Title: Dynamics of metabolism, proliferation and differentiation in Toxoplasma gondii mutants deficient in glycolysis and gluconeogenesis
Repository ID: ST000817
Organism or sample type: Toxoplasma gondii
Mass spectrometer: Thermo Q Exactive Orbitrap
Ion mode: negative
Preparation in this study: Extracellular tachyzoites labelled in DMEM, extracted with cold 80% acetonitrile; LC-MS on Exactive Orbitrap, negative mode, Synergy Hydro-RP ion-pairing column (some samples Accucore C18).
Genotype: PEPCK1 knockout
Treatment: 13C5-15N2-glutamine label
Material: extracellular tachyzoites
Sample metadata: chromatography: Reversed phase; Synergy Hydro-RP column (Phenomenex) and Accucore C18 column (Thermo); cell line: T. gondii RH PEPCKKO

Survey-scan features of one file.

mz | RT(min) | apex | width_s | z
162.838 | 1.29 | 1.7e7 | 18 | 1
319.097 | 1.29 | 2.4e6 | 7 | 1
158.846 | 1.29 | 1.1e6 | 18 | -
161.841 | 1.29 | 4.5e5 | 16 | -
170.832 | 1.30 | 1.3e6 | 83 | -
166.832 | 1.30 | 5.6e5 | 16 | 1
357.041 | 1.36 | 3.7e5 | 14 | -
154.918 | 1.37 | 4.4e5 | 28 | -
197.807 | 1.37 | 7.1e6 | 6 | 1
195.810 | 1.37 | 5.9e6 | 5 | 1
201.801 | 1.38 | 7.7e5 | 6 | -
255.822 | 1.38 | 4.9e5 | 20 | -
103.039 | 1.39 | 5.3e5 | 29 | -
257.819 | 1.39 | 5.0e5 | 20 | -
121.032 | 1.48 | 3.4e6 | 3 | -
117.018 | 1.48 | 5.8e5 | 9 | -
225.088 | 1.78 | 5.1e5 | 7 | -
218.103 | 1.81 | 9.8e5 | 7 | 1
134.048 | 1.81 | 4.6e5 | 3 | -
134.048 | 1.85 | 4.2e5 | 1 | -
134.048 | 1.89 | 3.9e5 | 3 | -
103.039 | 1.94 | 4.7e5 | 74 | -
305.081 | 2.35 | 2.1e6 | 10 | -
319.097 | 2.65 | 2.2e6 | 10 | 1
103.039 | 2.94 | 4.6e5 | 5 | -
259.130 | 4.16 | 4.0e5 | 8 | 1
103.039 | 4.25 | 5.8e5 | 201 | -
235.926 | 5.65 | 7.6e5 | 426 | -
145.050 | 5.93 | 4.4e5 | 212 | -
145.050 | 6.43 | 4.0e5 | 34 | 1
136.909 | 6.43 | 4.0e5 | 504 | -
103.039 | 6.81 | 5.8e5 | 57 | -
103.039 | 7.65 | 5.7e5 | 30 | -
320.886 | 7.95 | 4.0e5 | 590 | -
103.039 | 8.01 | 6.0e5 | 47 | -
180.899 | 8.02 | 9.3e5 | 635 | -
258.916 | 8.02 | 5.6e5 | 597 | 1
145.050 | 8.45 | 4.7e5 | 125 | -
145.050 | 8.96 | 4.2e5 | 21 | -
168.835 | 8.97 | 9.3e5 | 529 | -
172.867 | 9.00 | 5.3e5 | 649 | -
126.880 | 9.11 | 5.4e5 | 546 | -
127.039 | 9.17 | 5.3e5 | 381 | -
170.870 | 9.17 | 8.0e5 | 650 | -
230.956 | 9.69 | 3.7e5 | 648 | -
146.938 | 9.90 | 1.3e6 | 680 | -
129.018 | 9.91 | 4.2e5 | 94 | -
201.113 | 9.97 | 4.2e5 | 14 | -
145.050 | 10.05 | 5.3e5 | 103 | -
145.086 | 10.26 | 3.9e5 | 112 | -
326.904 | 10.49 | 4.3e5 | 534 | -
190.928 | 10.49 | 2.5e6 | 645 | -
242.943 | 10.49 | 1.3e6 | 600 | -
166.923 | 10.49 | 4.3e5 | 607 | -
180.973 | 10.74 | 1.6e6 | 659 | -
215.128 | 10.81 | 8.8e5 | 6 | 1
172.829 | 10.91 | 7.6e5 | 458 | -
126.880 | 10.94 | 5.1e5 | 43 | -
242.176 | 10.98 | 3.6e6 | 4 | 1
303.218 | 10.98 | 7.1e5 | 4 | 1
152.977 | 10.98 | 4.6e5 | 537 | -
329.234 | 11.01 | 5.1e5 | 6 | -
445.115 | 11.02 | 1.6e6 | 5 | 1
131.034 | 11.12 | 3.7e5 | 314 | -
339.194 | 11.26 | 4.3e5 | 4 | 1
303.218 | 11.27 | 3.9e6 | 4 | 1
371.205 | 11.27 | 5.2e5 | 4 | 1
145.050 | 11.28 | 5.8e5 | 110 | -
229.144 | 11.49 | 4.9e5 | 5 | 1
126.880 | 11.49 | 4.2e5 | 85 | -
244.061 | 11.53 | 3.8e5 | 6 | -
154.973 | 11.63 | 7.9e5 | 445 | -
129.055 | 11.67 | 4.4e5 | 268 | 1
305.118 | 11.77 | 7.6e5 | 4 | 1
158.978 | 11.80 | 8.0e5 | 595 | -
331.249 | 12.04 | 3.3e6 | 4 | 1
164.926 | 12.12 | 1.2e6 | 699 | -
143.070 | 12.12 | 3.9e5 | 366 | -
244.061 | 12.16 | 3.7e5 | 5 | 1
174.955 | 12.18 | 5.8e6 | 670 | -
310.931 | 12.18 | 5.6e5 | 492 | -
243.160 | 12.19 | 1.7e6 | 4 | 1
199.076 | 12.24 | 4.1e5 | 7 | 1
391.119 | 12.26 | 3.8e5 | 5 | 1
134.864 | 12.32 | 4.8e6 | 648 | -
157.871 | 12.32 | 2.5e6 | 67 | -
223.798 | 12.32 | 6.3e5 | 2 | -
221.800 | 12.32 | 4.5e5 | 7 | -
225.796 | 12.32 | 4.1e5 | 1 | 1
529.195 | 12.36 | 3.7e5 | 5 | 1
431.174 | 12.37 | 4.6e5 | 5 | -
399.237 | 12.37 | 3.9e6 | 5 | 1
389.208 | 12.37 | 1.6e6 | 5 | 1
467.224 | 12.37 | 8.9e5 | 5 | 1
663.506 | 12.37 | 4.9e5 | 3 | 1
457.196 | 12.37 | 4.3e5 | 5 | 1
331.249 | 12.37 | 3.6e7 | 5 | 1
367.226 | 12.37 | 3.1e6 | 4 | 1
127.039 | 12.38 | 8.7e5 | 197 | -
461.208 | 12.38 | 7.2e5 | 5 | -
333.255 | 12.39 | 8.7e5 | 4 | 1
685.488 | 12.39 | 4.1e5 | 3 | 1
221.800 | 12.46 | 4.0e5 | 5 | -
223.798 | 12.48 | 5.5e5 | 5 | -
305.118 | 12.51 | 6.7e5 | 5 | 1
127.039 | 12.63 | 6.8e5 | 4 | -
684.382 | 12.74 | 3.9e5 | 5 | -
145.050 | 12.80 | 5.3e5 | 13 | 1
129.018 | 12.80 | 4.5e5 | 147 | -
127.039 | 12.84 | 8.3e5 | 115 | -
330.156 | 12.86 | 8.8e5 | 5 | 1
331.150 | 12.86 | 1.4e6 | 5 | 1
419.122 | 12.86 | 6.6e5 | 5 | -
352.138 | 12.86 | 4.2e5 | 5 | -
236.105 | 12.87 | 3.4e6 | 5 | 1
587.360 | 12.87 | 3.1e6 | 3 | 1
221.154 | 12.87 | 2.3e6 | 5 | -
609.341 | 12.87 | 1.1e6 | 4 | 1
329.153 | 12.87 | 4.4e6 | 5 | -
339.181 | 12.87 | 7.3e5 | 5 | 1
129.055 | 12.87 | 5.3e5 | 20 | -
145.086 | 12.87 | 4.6e5 | 134 | -
407.169 | 12.87 | 4.6e5 | 5 | 1
293.176 | 12.88 | 7.8e7 | 5 | 1
361.163 | 12.88 | 7.7e6 | 5 | 1
220.146 | 12.88 | 1.3e6 | 5 | 1
423.134 | 12.88 | 1.3e6 | 5 | -
353.131 | 12.88 | 6.9e5 | 6 | -
491.122 | 12.88 | 6.7e5 | 5 | -
393.101 | 12.88 | 5.8e5 | 5 | 1
378.153 | 12.88 | 4.0e5 | 4 | -
351.134 | 12.89 | 2.1e6 | 5 | -
429.151 | 12.89 | 1.7e6 | 5 | -
378.192 | 12.89 | 3.9e5 | 5 | -
236.141 | 12.90 | 4.1e5 | 5 | 1
543.258 | 12.90 | 1.7e6 | 5 | 1
497.139 | 12.90 | 4.3e5 | 5 | 1
154.973 | 13.21 | 8.1e5 | 89 | -
336.222 | 13.27 | 6.4e5 | 5 | 1
309.171 | 13.27 | 2.1e6 | 5 | 1
543.258 | 13.28 | 5.4e5 | 6 | 1
350.104 | 13.28 | 7.7e5 | 4 | 1
193.086 | 13.36 | 2.4e6 | 6 | 1
512.300 | 13.39 | 2.7e6 | 5 | -
502.271 | 13.39 | 4.6e5 | 5 | -
580.287 | 13.39 | 3.9e5 | 6 | 1
513.303 | 13.40 | 6.2e5 | 5 | 1
569.274 | 13.43 | 7.3e5 | 5 | -
448.175 | 13.47 | 3.8e5 | 5 | -
470.195 | 13.47 | 4.6e5 | 4 | 1
431.184 | 13.49 | 4.0e6 | 4 | 1
421.156 | 13.49 | 2.6e6 | 5 | 1
499.172 | 13.49 | 6.8e5 | 4 | 1
283.134 | 13.49 | 3.8e5 | 5 | 1
155.873 | 13.53 | 4.1e6 | 117 | -
223.798 | 13.53 | 7.9e5 | 7 | -
221.800 | 13.53 | 5.4e5 | 6 | -
225.795 | 13.53 | 3.9e5 | 7 | -
146.960 | 13.59 | 3.8e5 | 159 | -
450.263 | 13.65 | 6.3e5 | 5 | -
512.300 | 13.68 | 1.0e6 | 6 | 1
307.116 | 13.70 | 4.2e5 | 5 | 1
239.129 | 13.71 | 5.0e6 | 6 | 1
195.138 | 13.71 | 6.9e5 | 5 | 1
129.054 | 13.80 | 4.8e5 | 164 | -
322.130 | 13.80 | 1.4e6 | 4 | 1
214.072 | 13.80 | 1.2e6 | 9 | -
241.144 | 13.82 | 2.0e6 | 5 | 1
538.316 | 13.86 | 1.2e6 | 6 | 1
293.176 | 13.92 | 3.3e6 | 6 | 1
350.237 | 13.92 | 3.5e6 | 4 | 1
418.225 | 13.92 | 4.1e5 | 4 | 1
315.254 | 14.06 | 7.0e5 | 4 | 1
407.187 | 14.09 | 4.1e5 | 3 | 1
194.081 | 14.09 | 7.5e6 | 4 | 1
146.937 | 14.13 | 4.1e5 | 26 | -
102.956 | 14.14 | 4.5e5 | 148 | -
476.279 | 14.15 | 1.2e6 | 4 | -
524.279 | 14.16 | 8.2e5 | 4 | 1
266.103 | 14.16 | 4.1e5 | 4 | -
134.864 | 14.18 | 4.9e6 | 94 | -
132.867 | 14.18 | 4.3e6 | 763 | -
157.871 | 14.18 | 3.0e6 | 107 | -
500.279 | 14.18 | 2.2e6 | 4 | -
619.289 | 14.18 | 1.9e6 | 6 | -
136.862 | 14.18 | 1.4e6 | 105 | -
159.868 | 14.18 | 5.4e5 | 115 | -
620.293 | 14.19 | 7.0e5 | 5 | -
501.282 | 14.19 | 5.9e5 | 4 | 1
407.187 | 14.24 | 4.7e5 | 3 | -
241.144 | 14.25 | 6.7e5 | 5 | 1
612.331 | 14.29 | 4.8e5 | 4 | 1
564.331 | 14.32 | 7.2e5 | 5 | 1
588.331 | 14.32 | 2.3e6 | 4 | 1
315.254 | 14.32 | 1.6e6 | 4 | 1
300.124 | 14.32 | 1.3e6 | 3 | 1
578.303 | 14.33 | 3.7e5 | 4 | 1
361.181 | 14.35 | 1.1e6 | 3 | 1
103.039 | 14.35 | 8.4e5 | 401 | 1
207.102 | 14.39 | 6.4e5 | 4 | 1
544.967 | 14.39 | 4.7e5 | 21 | -
526.294 | 14.42 | 5.6e5 | 3 | 1
313.238 | 14.42 | 1.4e6 | 4 | 1
578.327 | 14.42 | 7.0e5 | 5 | 1
558.284 | 14.44 | 6.6e5 | 9 | 1
394.296 | 14.46 | 5.4e5 | 6 | 1
315.254 | 14.51 | 9.5e5 | 5 | 1
614.347 | 14.55 | 5.8e5 | 4 | 1
215.165 | 14.56 | 8.9e5 | 5 | 1
255.139 | 14.58 | 6.0e6 | 3 | 1
178.879 | 14.59 | 1.8e6 | 35 | -
180.878 | 14.59 | 7.4e5 | 32 | -
127.039 | 14.61 | 6.6e5 | 3 | -
248.960 | 14.61 | 5.6e5 | 128 | -
277.144 | 14.61 | 4.5e5 | 19 | -
316.948 | 14.61 | 3.7e5 | 117 | -
361.181 | 14.62 | 5.5e5 | 3 | 1
568.362 | 14.62 | 4.1e5 | 18 | -
127.039 | 14.65 | 7.0e5 | 3 | -
857.675 | 14.66 | 4.1e5 | 47 | 1
364.253 | 14.67 | 1.0e6 | 3 | 1
528.274 | 14.67 | 7.1e5 | 3 | 1
127.039 | 14.71 | 6.9e5 | 7 | -
590.347 | 14.72 | 5.4e5 | 6 | 1
452.278 | 14.80 | 4.1e5 | 4 | 1
571.289 | 14.82 | 6.1e5 | 9 | -
478.294 | 14.83 | 7.2e6 | 4 | 1
621.305 | 14.83 | 3.9e5 | 7 | -
546.282 | 14.83 | 9.4e5 | 4 | 1
627.405 | 14.83 | 6.8e5 | 1 | 1
536.253 | 14.84 | 3.8e5 | 4 | -
385.210 | 14.85 | 3.9e5 | 5 | -
395.238 | 14.87 | 7.1e5 | 5 | -
516.184 | 14.87 | 4.7e5 | 6 | 1
540.331 | 14.88 | 6.4e5 | 7 | -
239.067 | 14.91 | 4.3e5 | 3 | 1
388.155 | 14.92 | 8.1e5 | 6 | 1
355.112 | 14.93 | 6.5e5 | 39 | 1
365.140 | 14.94 | 1.9e6 | 46 | 1
229.180 | 14.94 | 6.4e5 | 4 | 1
433.128 | 14.94 | 5.7e5 | 26 | -
127.039 | 14.97 | 6.6e5 | 3 | -
234.158 | 14.99 | 1.2e6 | 4 | -
233.154 | 15.01 | 7.4e6 | 4 | -
369.240 | 15.01 | 4.1e5 | 35 | -
594.963 | 15.02 | 8.8e5 | 18 | -
127.039 | 15.02 | 6.8e5 | 3 | -
379.269 | 15.02 | 4.8e6 | 34 | 1
265.148 | 15.03 | 2.2e6 | 118 | -
127.039 | 15.07 | 6.8e5 | 3 | -
134.893 | 15.10 | 5.0e5 | 8 | -
300.124 | 15.12 | 4.3e5 | 3 | 1
297.243 | 15.15 | 6.0e5 | 9 | 1
556.318 | 15.17 | 1.1e6 | 9 | 1
540.331 | 15.17 | 8.8e5 | 10 | -
134.893 | 15.17 | 6.5e5 | 2 | -
566.347 | 15.17 | 6.3e6 | 9 | 1
436.283 | 15.17 | 3.1e6 | 6 | 1
127.039 | 15.17 | 7.7e5 | 6 | -
311.183 | 15.18 | 1.6e6 | 4 | 1
634.334 | 15.18 | 7.6e5 | 10 | -
379.171 | 15.18 | 3.8e5 | 3 | 1
243.196 | 15.18 | 1.2e7 | 3 | 1
418.280 | 15.22 | 9.6e5 | 28 | -
299.159 | 15.22 | 4.4e5 | 76 | -
409.311 | 15.23 | 6.1e5 | 10 | 1
234.149 | 15.25 | 2.3e6 | 3 | 1
127.039 | 15.30 | 6.9e5 | 3 | -
361.205 | 15.30 | 6.5e5 | 3 | 1
269.212 | 15.36 | 8.8e5 | 5 | 1
117.927 | 15.36 | 3.9e5 | 21 | -
127.039 | 15.37 | 5.8e5 | 4 | -
284.223 | 15.40 | 4.1e5 | 4 | 1
462.299 | 15.40 | 6.0e5 | 10 | -
297.185 | 15.42 | 1.9e6 | 3 | 1
457.226 | 15.43 | 5.6e5 | 3 | -
127.039 | 15.44 | 6.2e5 | 4 | -
250.145 | 15.45 | 1.5e7 | 3 | 1
311.201 | 15.45 | 2.1e6 | 3 | 1
127.039 | 15.45 | 7.1e5 | 4 | -
103.039 | 15.45 | 6.4e5 | 17 | -
297.153 | 15.48 | 2.7e7 | 82 | 1
258.150 | 15.48 | 8.0e6 | 3 | 1
257.212 | 15.51 | 1.2e6 | 3 | 1
249.149 | 15.53 | 4.2e6 | 4 | 1
127.039 | 15.56 | 7.4e5 | 4 | -
103.039 | 15.56 | 6.0e5 | 5 | -
794.950 | 15.57 | 4.0e5 | 51 | -
127.039 | 15.61 | 6.3e5 | 2 | 1
127.039 | 15.64 | 6.6e5 | 1 | -
127.039 | 15.67 | 5.8e5 | 2 | -
132.922 | 15.67 | 5.2e5 | 15 | -
127.039 | 15.69 | 5.9e5 | 1 | -
644.960 | 15.72 | 1.3e6 | 15 | 1
127.039 | 15.72 | 6.4e5 | 5 | -
621.304 | 15.72 | 5.5e5 | 9 | -
309.153 | 15.72 | 4.9e5 | 111 | -
689.496 | 15.75 | 4.7e5 | 25 | -
132.922 | 15.77 | 5.2e5 | 4 | -
103.039 | 15.77 | 5.9e5 | 14 | -
127.039 | 15.80 | 6.9e5 | 3 | -
132.922 | 15.81 | 4.7e5 | 2 | -
127.039 | 15.83 | 6.2e5 | 2 | -
135.893 | 15.83 | 3.9e5 | 40 | -
220.146 | 15.84 | 1.4e6 | 4 | 1
597.305 | 15.89 | 3.0e6 | 20 | 1
383.189 | 15.89 | 4.0e5 | 10 | -
257.212 | 15.89 | 3.9e5 | 7 | -
103.039 | 15.90 | 6.5e5 | 14 | -
132.922 | 15.90 | 5.3e5 | 7 | -
571.289 | 15.92 | 4.3e5 | 18 | -
136.890 | 15.94 | 1.0e6 | 37 | -
127.039 | 15.94 | 6.9e5 | 3 | -
132.922 | 15.94 | 4.3e5 | 2 | -
666.060 | 15.95 | 5.4e5 | 10 | 1
114.933 | 15.97 | 6.0e5 | 33 | -
377.273 | 15.97 | 3.2e6 | 19 | 1
728.524 | 15.97 | 2.0e6 | 33 | -
367.244 | 15.97 | 9.7e5 | 23 | 1
743.543 | 15.97 | 7.1e5 | 25 | -
416.284 | 15.97 | 5.7e5 | 19 | -
714.508 | 15.97 | 4.6e5 | 32 | -
688.492 | 15.98 | 1.1e6 | 25 | -
690.507 | 15.98 | 4.5e5 | 25 | -
127.039 | 16.00 | 5.8e5 | 1 | 1
129.018 | 16.01 | 3.7e5 | 36 | -
127.039 | 16.05 | 5.7e5 | 2 | -
431.193 | 16.05 | 4.9e5 | 5 | 1
132.922 | 16.08 | 4.8e5 | 3 | -
387.156 | 16.10 | 8.5e5 | 3 | 1
127.039 | 16.10 | 7.0e5 | 2 | -
132.922 | 16.10 | 5.2e5 | 4 | -
643.444 | 16.10 | 3.8e5 | 3 | 1
183.010 | 16.14 | 6.9e5 | 44 | 1
369.127 | 16.14 | 6.9e5 | 49 | 1
365.095 | 16.14 | 3.7e5 | 3 | 1
311.169 | 16.15 | 8.6e7 | 46 | 1
309.174 | 16.15 | 8.2e5 | 9 | -
323.168 | 16.15 | 7.3e5 | 58 | -
314.167 | 16.15 | 6.9e5 | 46 | -
127.039 | 16.16 | 6.4e5 | 11 | -
132.922 | 16.18 | 5.0e5 | 3 | -
668.416 | 16.21 | 5.3e5 | 5 | 1
271.228 | 16.21 | 5.3e5 | 5 | 1
731.543 | 16.23 | 4.8e5 | 5 | -
645.408 | 16.24 | 2.0e6 | 9 | -
647.405 | 16.24 | 9.2e5 | 9 | -
369.240 | 16.24 | 8.5e5 | 7 | 1
617.376 | 16.24 | 4.1e5 | 7 | -
381.174 | 16.26 | 6.7e6 | 5 | 1
135.970 | 16.26 | 5.5e6 | 19 | 1
134.893 | 16.26 | 5.5e6 | 26 | -
519.329 | 16.26 | 1.9e6 | 6 | 1
136.890 | 16.26 | 1.8e6 | 22 | -
494.307 | 16.26 | 1.4e6 | 7 | 1
493.313 | 16.26 | 1.2e6 | 8 | -
672.427 | 16.26 | 9.5e5 | 7 | 1
431.193 | 16.26 | 8.7e5 | 2 | 1
768.509 | 16.26 | 5.9e5 | 7 | -
182.045 | 16.26 | 5.4e5 | 19 | -
126.904 | 16.26 | 6.2e5 | 19 | -
413.200 | 16.26 | 3.8e5 | 3 | 1
118.923 | 16.27 | 5.6e5 | 18 | -
492.310 | 16.27 | 3.7e6 | 8 | -
646.410 | 16.27 | 9.3e5 | 9 | -
502.339 | 16.28 | 3.9e6 | 11 | 1
114.933 | 16.28 | 6.0e5 | 16 | -
648.407 | 16.28 | 4.1e5 | 8 | -
118.926 | 16.28 | 3.8e5 | 68 | -
116.927 | 16.28 | 1.2e7 | 78 | -
117.927 | 16.28 | 1.6e6 | 76 | -
281.248 | 16.28 | 4.5e5 | 7 | 1
313.164 | 16.30 | 3.5e6 | 48 | -
427.158 | 16.33 | 3.9e5 | 3 | 1
742.539 | 16.34 | 1.7e6 | 24 | -
127.039 | 16.34 | 5.9e5 | 2 | -
718.530 | 16.34 | 4.9e5 | 9 | 1
694.957 | 16.36 | 1.5e6 | 21 | -
127.039 | 16.36 | 7.1e5 | 3 | -
127.039 | 16.41 | 4.9e5 | 1 | -
355.158 | 16.42 | 3.0e6 | 4 | 1
135.894 | 16.42 | 5.3e5 | 17 | -
543.351 | 16.42 | 3.6e5 | 13 | -
418.279 | 16.43 | 7.5e5 | 18 | -
541.350 | 16.43 | 4.4e6 | 17 | 1
132.922 | 16.43 | 6.7e5 | 12 | -
183.933 | 16.44 | 1.1e6 | 24 | -
126.904 | 16.46 | 4.7e5 | 5 | -
570.327 | 16.50 | 9.4e5 | 8 | 1
127.039 | 16.50 | 6.1e5 | 3 | -
353.200 | 16.51 | 7.0e5 | 9 | -
127.039 | 16.55 | 6.3e5 | 9 | -
132.922 | 16.55 | 6.1e5 | 6 | -
157.900 | 16.55 | 6.6e5 | 26 | -
144.922 | 16.58 | 2.5e6 | 85 | 1
132.922 | 16.58 | 6.9e5 | 1 | -
115.919 | 16.58 | 5.7e6 | 80 | -
116.920 | 16.58 | 7.2e5 | 76 | -
421.227 | 16.58 | 6.4e5 | 12 | 1
114.933 | 16.58 | 5.4e5 | 16 | -
